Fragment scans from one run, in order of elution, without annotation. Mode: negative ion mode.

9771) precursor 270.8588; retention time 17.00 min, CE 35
idx	mass	RA
1	75.891	100
2	243.288	95
3	59.013	90
4	78.908	84

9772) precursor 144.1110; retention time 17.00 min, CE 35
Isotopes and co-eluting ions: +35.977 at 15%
idx	mass	RA
1	86.614	100
2	58.187	94
3	69.808	94
4	70.716	93
5	60.246	92
6	95.361	83
7	111.953	82
8	123.266	80
9	68.490	80
10	63.282	78

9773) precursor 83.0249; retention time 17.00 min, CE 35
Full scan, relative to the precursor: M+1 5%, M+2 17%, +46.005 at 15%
idx	mass	RA
1	83.025	100
2	67.901	69
3	76.877	66
4	58.004	64

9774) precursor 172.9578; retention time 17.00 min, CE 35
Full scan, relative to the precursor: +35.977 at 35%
idx	mass	RA
1	154.947	100
2	163.458	35
3	80.338	35
4	68.947	34
5	66.514	33
6	57.179	31
7	97.406	31
8	79.488	31
9	80.583	28

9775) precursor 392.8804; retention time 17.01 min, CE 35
idx	mass	RA
1	59.013	100
2	156.991	33
3	336.731	28
4	81.083	26
5	183.983	26
6	258.132	26
7	265.865	25
8	50.005	24
9	220.218	24
10	53.026	23

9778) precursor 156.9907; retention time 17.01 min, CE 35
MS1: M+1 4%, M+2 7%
idx	mass	RA
1	59.014	100

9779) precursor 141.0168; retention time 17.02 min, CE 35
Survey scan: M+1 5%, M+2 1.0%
idx	mass	RA
1	59.013	100

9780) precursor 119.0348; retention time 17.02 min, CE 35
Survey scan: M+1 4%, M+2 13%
idx	mass	RA
1	59.014	100

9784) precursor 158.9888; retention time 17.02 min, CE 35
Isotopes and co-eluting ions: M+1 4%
idx	mass	RA
1	59.014	100
2	61.018	4
3	60.017	3
4	73.954	2

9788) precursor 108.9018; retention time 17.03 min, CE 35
idx	mass	RA
1	51.155	100
2	60.192	99
3	68.611	94
4	55.217	92
5	53.742	91
6	61.587	88
7	75.948	80

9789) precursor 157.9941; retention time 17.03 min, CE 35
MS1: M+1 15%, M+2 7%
idx	mass	RA
1	59.013	100
2	60.017	29
3	124.083	2

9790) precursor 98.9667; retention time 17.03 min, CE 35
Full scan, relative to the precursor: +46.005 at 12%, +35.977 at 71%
idx	mass	RA
1	60.993	100
2	59.013	38
3	82.600	23
4	85.317	22
5	51.417	21
6	92.484	21
7	82.597	20
8	54.665	20

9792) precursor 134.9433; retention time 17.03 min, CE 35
idx	mass	RA
1	59.013	100
2	70.921	55
3	50.941	52

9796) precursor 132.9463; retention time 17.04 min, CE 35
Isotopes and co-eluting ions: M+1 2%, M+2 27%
idx	mass	RA
1	59.013	100
2	130.830	20
3	83.053	17
4	92.111	17

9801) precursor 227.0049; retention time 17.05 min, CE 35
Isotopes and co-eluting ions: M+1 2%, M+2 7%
idx	mass	RA
1	59.013	100
2	166.983	20
3	148.972	12
4	52.964	5

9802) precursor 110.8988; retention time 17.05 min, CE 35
idx	mass	RA
1	76.594	100
2	57.666	100
3	61.433	94
4	66.034	85
5	75.874	84

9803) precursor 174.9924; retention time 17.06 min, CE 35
idx	mass	RA
1	59.013	100
2	126.873	15
3	129.174	15
4	83.865	14
5	115.967	13
6	81.994	13
7	61.949	12

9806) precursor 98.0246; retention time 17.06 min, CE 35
idx	mass	RA
1	57.576	100
2	69.698	75
3	73.239	72
4	85.359	70
5	52.866	68
6	64.865	68
7	74.289	67
8	57.566	64

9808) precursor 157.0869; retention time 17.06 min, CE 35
idx	mass	RA
1	59.014	100

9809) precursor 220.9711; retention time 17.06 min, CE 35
idx	mass	RA
1	59.014	100
2	166.983	88
3	104.070	53
4	159.096	52
5	51.020	47

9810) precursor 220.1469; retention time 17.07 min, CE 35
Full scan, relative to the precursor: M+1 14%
idx	mass	RA
1	220.146	100
2	59.013	30
3	205.123	29
4	149.984	29
5	80.082	26
6	216.918	25
7	61.937	23
8	65.058	23
9	78.918	21
10	211.011	20

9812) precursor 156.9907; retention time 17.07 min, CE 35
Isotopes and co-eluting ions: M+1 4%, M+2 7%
idx	mass	RA
1	59.014	100

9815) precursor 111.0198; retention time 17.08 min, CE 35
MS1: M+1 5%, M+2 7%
idx	mass	RA
1	111.020	100
2	90.123	41
3	69.908	37
4	80.081	34

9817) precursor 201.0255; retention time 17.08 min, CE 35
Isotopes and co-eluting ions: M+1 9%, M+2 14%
idx	mass	RA
1	59.014	100
2	74.948	11
3	79.072	10
4	118.957	9
5	126.851	9

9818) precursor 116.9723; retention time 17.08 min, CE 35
idx	mass	RA
1	59.013	100
2	73.029	43
3	96.711	37
4	56.285	36
5	70.401	35
6	79.576	34

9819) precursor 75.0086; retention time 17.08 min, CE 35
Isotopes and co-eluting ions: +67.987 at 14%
idx	mass	RA
1	75.008	100

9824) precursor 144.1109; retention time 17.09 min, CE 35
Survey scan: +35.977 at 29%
idx	mass	RA
1	61.988	100
2	98.860	50
3	113.010	50
4	71.879	47
5	85.994	46

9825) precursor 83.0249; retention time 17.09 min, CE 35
idx	mass	RA
1	83.025	100
2	77.186	68
3	60.245	64
4	52.322	59
5	76.078	59
6	67.449	56
7	55.378	56
8	65.636	56
9	69.009	56

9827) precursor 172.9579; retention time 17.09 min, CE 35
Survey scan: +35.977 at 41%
idx	mass	RA
1	154.947	100
2	149.986	45
3	150.012	38
4	120.003	32

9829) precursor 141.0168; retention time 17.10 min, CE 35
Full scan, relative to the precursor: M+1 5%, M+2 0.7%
idx	mass	RA
1	59.013	100

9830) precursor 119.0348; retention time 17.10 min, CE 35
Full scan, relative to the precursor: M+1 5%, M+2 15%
idx	mass	RA
1	59.014	100

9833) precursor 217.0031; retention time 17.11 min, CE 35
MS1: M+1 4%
idx	mass	RA
1	59.013	100
2	174.992	25
3	217.003	6
4	133.168	4

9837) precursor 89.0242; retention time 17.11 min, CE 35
idx	mass	RA
1	89.024	100
2	78.892	44
3	83.994	42
4	87.099	40

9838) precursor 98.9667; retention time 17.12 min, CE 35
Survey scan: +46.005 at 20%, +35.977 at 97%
idx	mass	RA
1	60.993	100
2	59.013	37
3	92.040	29
4	55.924	26

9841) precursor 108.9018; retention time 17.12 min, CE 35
idx	mass	RA
1	98.232	100
2	87.209	97
3	69.039	96
4	53.726	86
5	54.426	86
6	50.932	82
7	56.379	78
8	57.933	77
9	53.168	76

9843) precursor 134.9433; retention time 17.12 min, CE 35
idx	mass	RA
1	59.013	100
2	124.435	50
3	105.416	49
4	118.349	48
5	97.166	48
6	101.302	47
7	131.270	43

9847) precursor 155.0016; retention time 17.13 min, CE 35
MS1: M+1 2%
idx	mass	RA
1	59.014	100
2	76.969	2

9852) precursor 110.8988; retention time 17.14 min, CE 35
idx	mass	RA
1	79.083	100
2	78.015	98
3	93.036	97
4	72.986	97

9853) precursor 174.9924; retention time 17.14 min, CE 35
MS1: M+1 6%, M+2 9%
idx	mass	RA
1	59.014	100
2	84.903	17
3	111.887	16
4	78.997	14

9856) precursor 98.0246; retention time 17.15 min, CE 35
idx	mass	RA
1	88.692	100
2	62.954	99
3	68.903	97
4	64.571	92
5	78.910	90
6	81.619	88
7	56.719	85
8	57.698	83

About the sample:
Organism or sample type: Vibrio cholerae
Instrument: Thermo Fusion Orbitrap
Method: hilic neg
Strain: N16961 background
Material: bacterial cells
This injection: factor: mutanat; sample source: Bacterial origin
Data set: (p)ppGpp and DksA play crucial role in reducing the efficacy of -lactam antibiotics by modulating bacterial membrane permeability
